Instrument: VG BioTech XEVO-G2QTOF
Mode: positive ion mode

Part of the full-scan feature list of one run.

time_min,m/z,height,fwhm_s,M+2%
5.06,510.196,4.5e1,3,-
5.13,483.195,6.3e1,1,-
5.13,634.227,2.1e2,1,-
5.14,122.027,1.1e2,2,-
5.14,493.185,1.2e2,2,-
5.24,511.184,1.2e2,3,-
5.28,147.078,3.7e1,4,-
5.29,591.154,5.3e2,4,-
5.29,175.078,3.8e1,6,-
5.31,493.185,4.4e2,6,-
5.32,593.147,8.3e1,6,-
5.33,465.192,1.5e2,7,-
5.41,125.059,8.3e1,1,-
5.42,565.212,2.9e2,2,-
5.42,565.222,2.3e2,3,-
5.43,566.206,9.7e1,1,-
5.47,481.187,2.3e2,7,-
5.50,509.186,4.8e2,5,-
5.50,499.196,6.8e1,6,-
5.51,527.191,1.6e3,7,7
5.53,509.179,4.2e2,7,-
5.66,588.266,1.5e2,1,-
5.69,511.194,6.6e1,1,-
5.70,463.168,7.4e1,2,-
5.72,510.190,8.8e1,3,-
5.73,509.169,7.2e1,3,-
5.81,465.184,1.2e2,4,-
5.83,483.202,1.5e3,8,-
5.83,465.201,2.5e2,7,-
5.83,591.150,9.6e1,5,-
5.84,493.171,8.8e1,4,-
5.85,609.164,6.5e2,8,-
5.85,484.199,2.8e2,7,-
5.86,484.205,5.8e2,8,-
5.86,485.217,5.1e1,8,-
5.87,494.189,1.2e2,4,-
5.91,465.174,1.2e2,8,-
5.98,493.187,3.8e1,2,-
6.04,509.173,1.7e2,1,-
6.26,674.223,1.5e2,2,-
